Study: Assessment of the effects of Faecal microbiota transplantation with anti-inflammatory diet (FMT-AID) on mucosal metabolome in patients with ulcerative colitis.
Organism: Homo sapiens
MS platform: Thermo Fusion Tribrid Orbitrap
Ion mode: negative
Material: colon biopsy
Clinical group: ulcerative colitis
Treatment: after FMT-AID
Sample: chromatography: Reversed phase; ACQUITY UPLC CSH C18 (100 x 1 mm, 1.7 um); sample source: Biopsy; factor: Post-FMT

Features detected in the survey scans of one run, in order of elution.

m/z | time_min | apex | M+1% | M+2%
716.2951 | 5.86 | 3.6e4 | - | -
275.0327 | 5.86 | 2.3e4 | - | -
174.0197 | 5.86 | 2.1e4 | - | -
284.1620 | 5.86 | 2.0e4 | - | -
208.0614 | 5.86 | 1.3e4 | - | -
177.0403 | 5.86 | 1.3e4 | - | -
148.0438 | 5.86 | 1.2e4 | - | -
259.1306 | 5.89 | 2.0e5 | - | -
129.9364 | 5.89 | 9.3e4 | - | -
248.9609 | 5.89 | 8.7e4 | - | -
146.9660 | 5.89 | 7.7e4 | - | -
160.9356 | 5.89 | 5.6e4 | - | -
164.9274 | 5.89 | 5.3e4 | - | -
371.9017 | 5.89 | 4.2e4 | - | -
328.9045 | 5.89 | 2.4e4 | - | -
135.9020 | 5.89 | 1.9e4 | - | -
188.0355 | 5.89 | 1.7e4 | - | -
325.8629 | 5.89 | 1.4e4 | - | -
291.0993 | 5.89 | 1.2e4 | - | -
381.1136 | 5.89 | 1.2e4 | - | -
384.9364 | 5.89 | 1.1e4 | - | -
201.9064 | 5.89 | 1.1e4 | - | -
326.0393 | 5.89 | 1.1e4 | - | -
446.0726 | 5.89 | 1.0e4 | - | -
298.0699 | 5.92 | 1.8e5 | - | -
173.9264 | 5.92 | 1.1e5 | - | -
129.9758 | 5.92 | 7.6e4 | - | -
132.8679 | 5.92 | 6.4e4 | - | -
335.8916 | 5.92 | 5.0e4 | - | -
134.8947 | 5.92 | 4.9e4 | - | -
134.8649 | 5.92 | 3.7e4 | - | -
116.9303 | 5.92 | 3.3e4 | - | -
508.2063 | 5.92 | 2.9e4 | - | -
317.9642 | 5.92 | 2.8e4 | - | -
220.0619 | 5.92 | 2.8e4 | - | -
147.0327 | 5.92 | 2.5e4 | - | -
584.3794 | 5.92 | 2.4e4 | - | -
146.0248 | 5.92 | 2.3e4 | - | -
686.3016 | 5.92 | 2.0e4 | - | -
497.5700 | 5.92 | 1.7e4 | - | -
163.8976 | 5.92 | 1.6e4 | - | -
320.0522 | 5.92 | 1.5e4 | - | -
380.1473 | 5.92 | 1.4e4 | - | -
224.0569 | 5.92 | 1.2e4 | - | -
112.9875 | 5.92 | 1.1e4 | - | -
204.0305 | 5.95 | 2.2e5 | - | -
206.0461 | 5.95 | 5.9e4 | - | -
258.0390 | 5.95 | 5.1e4 | - | -
582.1926 | 5.95 | 3.4e4 | - | -
326.0286 | 5.95 | 1.7e4 | - | -
159.0320 | 5.95 | 1.2e4 | - | -
684.3051 | 5.98 | 1.5e5 | - | -
91.0046 | 5.98 | 2.9e4 | - | -
173.4682 | 5.98 | 1.4e4 | - | -
534.2946 | 5.98 | 1.1e4 | - | -
774.3530 | 6.00 | 1.7e5 | - | -
380.7147 | 6.00 | 1.3e5 | - | -
797.3561 | 6.00 | 9.9e4 | - | -
298.8077 | 6.00 | 4.9e4 | - | -
943.8502 | 6.00 | 3.2e4 | - | -
681.2868 | 6.00 | 3.2e4 | - | -
797.8571 | 6.00 | 2.6e4 | - | -
515.2847 | 6.00 | 2.2e4 | - | -
342.1677 | 6.00 | 1.5e4 | - | -
944.3509 | 6.00 | 1.3e4 | - | -
350.1363 | 6.04 | 3.8e4 | - | -
588.0757 | 6.04 | 2.9e4 | - | -
137.0242 | 6.06 | 2.2e5 | - | -
588.1110 | 6.06 | 4.2e4 | 22 | -
253.8099 | 6.06 | 1.5e4 | - | -
394.1392 | 6.06 | 1.3e4 | - | -
139.0149 | 6.06 | 1.2e4 | - | -
676.0929 | 6.06 | 1.1e4 | - | -
410.1579 | 6.09 | 9.4e4 | 21 | -
484.2037 | 6.09 | 5.2e4 | - | -
452.1930 | 6.09 | 3.4e4 | - | -
413.2053 | 6.09 | 1.3e4 | - | -
93.0346 | 6.12 | 1.9e5 | - | -
281.1125 | 6.12 | 1.2e5 | - | -
253.0471 | 6.12 | 6.9e4 | - | -
356.1836 | 6.12 | 2.5e4 | - | -
136.8631 | 6.12 | 2.4e4 | - | -
289.8861 | 6.12 | 2.0e4 | - | -
138.0560 | 6.15 | 1.9e5 | - | -
215.0829 | 6.15 | 1.8e5 | - | -
265.9531 | 6.15 | 8.4e4 | - | -
283.0707 | 6.15 | 4.1e4 | - | -
182.0460 | 6.15 | 3.7e4 | - | -
673.0811 | 6.15 | 3.7e4 | - | -
236.9501 | 6.15 | 2.4e4 | - | -
250.0338 | 6.15 | 2.2e4 | - | -
240.9033 | 6.18 | 1.7e4 | - | -
143.9354 | 6.18 | 1.4e4 | - | -
146.9234 | 6.21 | 4.1e4 | - | -
135.9020 | 6.21 | 3.1e4 | - | -
177.9033 | 6.21 | 2.4e4 | - | -
257.9141 | 6.21 | 2.3e4 | - | -
394.8917 | 6.21 | 2.3e4 | - | -
213.8801 | 6.21 | 1.9e4 | - | -
196.8429 | 6.21 | 1.4e4 | - | -
268.8689 | 6.21 | 1.2e4 | - | -
273.0020 | 6.24 | 5.9e4 | - | -
335.8917 | 6.24 | 5.7e4 | - | -
378.9193 | 6.24 | 3.7e4 | - | -
224.8037 | 6.24 | 1.6e4 | - | -
304.9146 | 6.24 | 1.5e4 | - | -
211.8829 | 6.24 | 1.4e4 | - | -
161.8942 | 6.24 | 1.3e4 | - | -
509.5991 | 6.24 | 1.3e4 | - | -
420.8423 | 6.24 | 1.2e4 | - | -
284.9112 | 6.24 | 1.0e4 | - | -
289.0659 | 6.27 | 1.1e5 | - | -
225.8976 | 6.27 | 1.0e5 | - | -
607.0788 | 6.27 | 5.6e4 | - | -
566.0520 | 6.27 | 3.5e4 | - | -
227.8947 | 6.27 | 3.0e4 | - | -
241.8924 | 6.27 | 2.0e4 | - | -
320.8869 | 6.27 | 1.4e4 | - | -
294.9842 | 6.27 | 1.2e4 | - | -
561.2694 | 6.27 | 1.2e4 | - | -
170.9443 | 6.27 | 1.2e4 | - | -
690.3123 | 6.27 | 1.1e4 | - | -
233.9311 | 6.30 | 5.5e4 | - | -
261.8515 | 6.30 | 3.7e4 | - | -
438.5675 | 6.30 | 2.6e4 | - | -
352.8545 | 6.30 | 2.4e4 | - | -
189.0770 | 6.30 | 1.9e4 | - | -
207.0148 | 6.30 | 1.5e4 | - | -
658.9877 | 6.30 | 1.4e4 | - | -
617.9609 | 6.30 | 1.4e4 | - | -
176.9604 | 6.30 | 1.2e4 | - | -
218.9826 | 6.30 | 1.1e4 | - | -
291.8844 | 6.30 | 1.1e4 | - | -
295.1405 | 6.32 | 6.1e4 | - | -
197.8081 | 6.32 | 4.1e4 | - | -
489.5725 | 6.32 | 2.9e4 | - | -
195.8111 | 6.32 | 2.9e4 | - | -
299.9197 | 6.32 | 2.7e4 | - | -
490.8185 | 6.32 | 1.9e4 | - | -
154.9283 | 6.32 | 1.6e4 | - | -
500.3106 | 6.32 | 1.2e4 | - | -
164.9273 | 6.35 | 9.6e4 | - | -
388.0655 | 6.35 | 7.9e4 | 15 | -
164.9571 | 6.35 | 6.3e4 | - | -
628.0579 | 6.35 | 3.6e4 | - | -
393.1242 | 6.35 | 3.3e4 | - | -
197.9026 | 6.35 | 3.1e4 | - | -
205.8399 | 6.35 | 2.8e4 | - | -
154.9188 | 6.35 | 2.2e4 | - | -
179.9364 | 6.35 | 2.0e4 | - | -
627.1235 | 6.35 | 1.7e4 | - | -
428.2162 | 6.35 | 1.5e4 | - | -
309.8708 | 6.35 | 1.4e4 | - | -
264.9351 | 6.35 | 1.2e4 | - | -
199.8997 | 6.35 | 1.2e4 | - | -
182.8968 | 6.35 | 1.1e4 | - | -
286.9086 | 6.35 | 1.1e4 | - | -
224.9217 | 6.35 | 1.1e4 | - | -
285.9091 | 6.38 | 1.6e5 | - | -
231.9319 | 6.38 | 1.4e5 | 8 | -
378.1697 | 6.38 | 7.0e4 | - | -
184.9160 | 6.38 | 5.4e4 | - | -
360.9716 | 6.38 | 4.8e4 | - | -
103.9202 | 6.38 | 4.3e4 | - | -
326.9041 | 6.38 | 4.1e4 | - | -
201.9063 | 6.38 | 3.7e4 | - | -
153.8686 | 6.38 | 3.0e4 | - | -
288.0531 | 6.38 | 3.0e4 | - | -
216.8540 | 6.38 | 3.0e4 | - | -
763.3591 | 6.38 | 2.1e4 | - | -
226.9184 | 6.38 | 2.0e4 | - | -
75.0086 | 6.38 | 2.0e4 | - | -
207.9189 | 6.38 | 2.0e4 | - | -
238.9372 | 6.38 | 1.7e4 | - | -
424.0951 | 6.38 | 1.6e4 | - | -
114.9899 | 6.38 | 1.6e4 | - | -
104.9281 | 6.38 | 1.3e4 | - | -
302.8997 | 6.38 | 1.2e4 | - | -
256.8468 | 6.38 | 1.2e4 | - | -
485.5644 | 6.38 | 1.2e4 | - | -
309.1028 | 6.38 | 1.1e4 | - | -
221.9032 | 6.38 | 1.1e4 | - | -
113.0609 | 6.38 | 1.0e4 | - | -
316.8754 | 6.38 | 1.0e4 | - | -
565.0484 | 6.41 | 2.0e5 | - | -
283.9032 | 6.41 | 7.4e4 | - | -
258.9164 | 6.41 | 6.3e4 | - | -
353.8969 | 6.41 | 4.3e4 | - | -
274.0340 | 6.41 | 4.2e4 | - | -
414.2146 | 6.41 | 4.1e4 | - | -
196.8854 | 6.41 | 3.6e4 | - | -
241.8829 | 6.41 | 3.3e4 | - | -
91.0049 | 6.41 | 2.8e4 | - | -
252.9168 | 6.41 | 2.5e4 | - | -
222.9505 | 6.41 | 2.4e4 | - | -
221.0687 | 6.41 | 2.4e4 | - | -
289.9346 | 6.41 | 2.0e4 | - | -
161.9136 | 6.41 | 1.8e4 | - | -
275.9192 | 6.41 | 1.8e4 | - | -
232.9448 | 6.41 | 1.6e4 | - | -
222.0609 | 6.41 | 1.3e4 | - | -
164.9476 | 6.44 | 6.6e4 | - | -
411.1282 | 6.44 | 6.5e4 | - | -
177.9571 | 6.44 | 5.9e4 | - | -
263.0093 | 6.44 | 5.6e4 | - | -
628.0719 | 6.44 | 4.0e4 | - | -
180.8998 | 6.44 | 3.6e4 | - | -
181.9379 | 6.44 | 2.3e4 | - | -
201.0771 | 6.44 | 2.2e4 | - | -
196.8948 | 6.44 | 1.9e4 | - | -
443.8665 | 6.44 | 1.6e4 | - | -
159.8939 | 6.44 | 1.6e4 | - | -
351.8910 | 6.44 | 1.3e4 | - | -
361.8732 | 6.44 | 1.1e4 | - | -
158.8932 | 6.44 | 1.1e4 | - | -
356.8314 | 6.44 | 1.1e4 | - | -
183.9133 | 6.44 | 1.0e4 | - | -
371.9018 | 6.47 | 5.7e4 | - | -
174.8872 | 6.47 | 2.7e4 | - | -
172.0981 | 6.47 | 2.5e4 | - | -
232.9150 | 6.47 | 2.0e4 | - | -
188.9333 | 6.47 | 1.6e4 | - | -
536.8241 | 6.47 | 1.5e4 | - | -
324.1939 | 6.47 | 1.4e4 | - | -
311.8341 | 6.47 | 1.1e4 | - | -
490.0743 | 6.47 | 1.1e4 | - | -
567.0535 | 6.47 | 1.0e4 | - | -
105.0194 | 6.47 | 1.0e4 | - | -
315.0971 | 6.50 | 4.9e4 | - | -
175.9595 | 6.50 | 3.1e4 | - | -
189.9317 | 6.50 | 2.7e4 | - | -
203.0928 | 6.50 | 2.3e4 | - | -
259.9342 | 6.50 | 1.7e4 | - | -
236.8783 | 6.50 | 1.5e4 | - | -
248.9004 | 6.50 | 1.4e4 | - | -
271.9298 | 6.50 | 1.4e4 | - | -
309.8571 | 6.50 | 1.4e4 | - | -
256.8939 | 6.50 | 1.1e4 | - | -
242.9439 | 6.53 | 1.9e5 | - | -
102.9568 | 6.53 | 1.7e5 | - | -
180.9731 | 6.53 | 1.3e5 | - | -
178.0511 | 6.53 | 1.2e5 | - | -
303.9142 | 6.53 | 7.1e4 | - | -
104.9539 | 6.53 | 5.8e4 | - | -
191.9464 | 6.53 | 5.5e4 | - | -
157.0119 | 6.53 | 5.2e4 | - | -
135.0299 | 6.53 | 4.3e4 | - | -
166.9751 | 6.53 | 3.4e4 | - | -
318.1465 | 6.53 | 1.9e4 | - | -
300.9028 | 6.53 | 1.6e4 | - | -
246.0389 | 6.53 | 1.6e4 | - | -
439.8896 | 6.53 | 1.4e4 | - | -
252.9038 | 6.53 | 1.2e4 | - | -
254.9269 | 6.53 | 1.1e4 | - | -
392.1208 | 6.56 | 2.1e5 | - | -
310.9316 | 6.56 | 6.9e4 | - | -
275.8803 | 6.56 | 4.6e4 | - | -
307.8911 | 6.56 | 4.4e4 | - | -
146.9234 | 6.56 | 3.9e4 | - | -
320.0759 | 6.56 | 3.5e4 | - | -
219.9518 | 6.56 | 3.4e4 | - | -
236.9299 | 6.56 | 3.3e4 | - | -
207.0512 | 6.56 | 2.2e4 | - | -
254.9174 | 6.56 | 2.1e4 | - | -
689.0761 | 6.56 | 2.1e4 | - | -
155.8657 | 6.56 | 1.7e4 | - | -
94.9250 | 6.56 | 1.5e4 | - | -
209.9193 | 6.56 | 1.0e4 | - | -
176.8843 | 6.56 | 1.0e4 | - | -
211.9182 | 6.58 | 5.6e4 | - | -
186.9296 | 6.58 | 4.9e4 | - | -
217.8659 | 6.58 | 2.9e4 | - | -
166.9244 | 6.58 | 2.9e4 | - | -
207.8370 | 6.58 | 2.6e4 | - | -
246.8869 | 6.58 | 2.5e4 | - | -
329.8392 | 6.58 | 1.4e4 | - | -
122.8942 | 6.58 | 1.2e4 | - | -
119.9469 | 6.61 | 6.9e4 | - | -
134.8650 | 6.61 | 6.3e4 | - | -
215.8688 | 6.61 | 4.5e4 | - | -
206.9679 | 6.61 | 3.0e4 | - | -
872.4873 | 6.61 | 2.4e4 | - | -
231.8716 | 6.61 | 2.3e4 | - | -
421.8845 | 6.61 | 1.5e4 | - | -
187.8611 | 6.61 | 1.1e4 | - | -
146.9386 | 6.64 | 1.3e5 | - | -
132.8679 | 6.64 | 1.1e5 | - | -
101.9414 | 6.64 | 5.7e4 | - | -
136.8632 | 6.64 | 3.1e4 | - | -
375.8788 | 6.64 | 2.7e4 | - | -
160.8421 | 6.64 | 2.4e4 | - | -
652.0831 | 6.64 | 2.2e4 | - | -
121.9046 | 6.64 | 2.1e4 | - | -
450.0812 | 6.64 | 2.1e4 | - | -
174.9265 | 6.64 | 2.0e4 | - | -
460.1086 | 6.64 | 2.0e4 | - | -
130.9366 | 6.64 | 1.6e4 | - | -
275.9066 | 6.64 | 1.6e4 | - | -
365.8844 | 6.64 | 1.2e4 | - | -
466.0531 | 6.64 | 1.1e4 | - | -
171.9319 | 6.64 | 1.0e4 | - | -
305.0189 | 6.67 | 1.2e4 | - | -
203.8865 | 6.67 | 1.1e4 | - | -
769.8620 | 6.70 | 8.4e4 | 73 | -
263.1043 | 6.70 | 6.5e4 | 17 | -
333.0432 | 6.70 | 1.8e4 | - | -
142.9250 | 6.70 | 1.2e4 | - | -
129.9364 | 6.73 | 1.7e5 | - | -
325.8628 | 6.73 | 3.1e4 | - | -
277.8773 | 6.73 | 1.7e4 | - | -
326.0396 | 6.73 | 1.2e4 | - | -
173.9263 | 6.76 | 1.9e5 | - | -
661.7843 | 6.76 | 1.2e5 | 58 | -
438.0041 | 6.76 | 3.7e4 | - | -
134.8661 | 6.76 | 3.3e4 | - | -
672.7755 | 6.76 | 2.8e4 | 68 | -
677.7512 | 6.76 | 1.6e4 | - | -
327.8599 | 6.76 | 1.3e4 | - | -
818.8925 | 6.79 | 2.4e5 | 83 | -
229.8745 | 6.79 | 7.4e4 | - | -
312.1572 | 6.79 | 7.2e4 | - | -
829.8837 | 6.79 | 4.0e4 | 102 | -
317.8310 | 6.79 | 1.7e4 | - | -
291.8656 | 6.79 | 1.4e4 | - | -
167.8368 | 6.79 | 1.0e4 | - | -
160.9355 | 6.82 | 2.2e5 | - | -
131.0714 | 6.82 | 5.7e4 | - | -
219.8457 | 6.82 | 5.1e4 | - | -
267.8485 | 6.82 | 2.9e4 | - | -
136.8632 | 6.82 | 2.7e4 | - | -
339.1669 | 6.82 | 2.7e4 | - | -
121.9440 | 6.82 | 2.6e4 | - | -
161.9357 | 6.82 | 2.3e4 | - | -
162.8392 | 6.82 | 2.3e4 | - | -
458.0788 | 6.82 | 2.0e4 | - | -
608.0803 | 6.82 | 1.7e4 | - | -
138.9876 | 6.82 | 1.2e4 | - | -
233.8614 | 6.82 | 1.2e4 | - | -
163.8975 | 6.84 | 8.1e4 | - | -
255.8226 | 6.84 | 6.3e4 | - | -
257.8197 | 6.84 | 6.1e4 | - | -
159.9392 | 6.84 | 5.5e4 | - | -
146.9234 | 6.84 | 5.0e4 | - | -
265.8515 | 6.84 | 4.5e4 | - | -
143.9328 | 6.84 | 2.8e4 | - | -
315.8340 | 6.84 | 2.7e4 | - | -
165.8945 | 6.84 | 2.3e4 | - | -
213.8800 | 6.84 | 2.2e4 | - | -
261.1251 | 6.84 | 1.5e4 | - | -
369.2152 | 6.84 | 1.5e4 | - | -
170.8710 | 6.84 | 1.3e4 | - | -
683.4483 | 6.84 | 1.3e4 | - | -
162.9339 | 6.84 | 1.0e4 | - | -
221.8428 | 6.87 | 3.4e4 | - | -
314.0240 | 6.87 | 2.1e4 | - | -
259.8167 | 6.87 | 1.8e4 | - | -
201.8895 | 6.87 | 1.7e4 | - | -
342.1679 | 6.87 | 1.5e4 | - | -
172.9580 | 6.87 | 1.5e4 | - | -
158.9411 | 6.87 | 1.1e4 | - | -
129.9758 | 6.90 | 1.7e5 | - | -
181.0484 | 6.90 | 6.8e4 | - | -
604.2312 | 6.90 | 2.6e4 | - | -
668.0966 | 6.90 | 2.1e4 | - | -
531.2801 | 6.90 | 1.6e4 | - | -
410.0480 | 6.90 | 1.5e4 | - | -
125.8732 | 6.90 | 1.3e4 | - | -
176.9092 | 6.90 | 1.1e4 | - | -
326.2094 | 6.90 | 1.0e4 | - | -
402.1351 | 6.93 | 8.0e4 | 15 | -
256.0808 | 6.93 | 6.5e4 | - | -
149.0245 | 6.93 | 6.5e4 | - | -
119.9076 | 6.93 | 5.7e4 | - | -
332.1260 | 6.93 | 4.0e4 | - | -
118.0410 | 6.93 | 2.3e4 | - | -
324.0686 | 6.93 | 1.2e4 | - | -
288.0188 | 6.96 | 1.4e4 | - | -
376.0872 | 6.96 | 1.1e4 | - | -
210.0410 | 6.99 | 9.5e4 | 11 | -
462.0675 | 6.99 | 2.8e4 | - | -
193.9521 | 6.99 | 2.5e4 | - | -
273.0710 | 6.99 | 1.5e4 | - | -
240.9111 | 6.99 | 1.3e4 | - | -
147.0299 | 6.99 | 1.0e4 | - | -
116.9302 | 7.01 | 5.4e4 | - | -
178.9491 | 7.01 | 2.3e4 | - | -
136.9098 | 7.01 | 1.7e4 | - | -
232.9319 | 7.01 | 1.5e4 | - | -
131.9515 | 7.01 | 1.4e4 | - | -
166.0510 | 7.01 | 1.2e4 | - | -
279.8572 | 7.01 | 1.2e4 | - | -
223.9514 | 7.01 | 1.0e4 | - | -
146.9613 | 7.04 | 4.1e4 | - | -
344.1837 | 7.04 | 2.2e4 | - | -
215.0928 | 7.04 | 1.8e4 | - | -
148.0404 | 7.04 | 1.8e4 | - | -
192.0304 | 7.04 | 1.1e4 | - | -
434.1316 | 7.07 | 1.9e5 | 19 | -
316.1886 | 7.07 | 6.8e4 | 15 | -
171.9470 | 7.07 | 5.4e4 | - | -
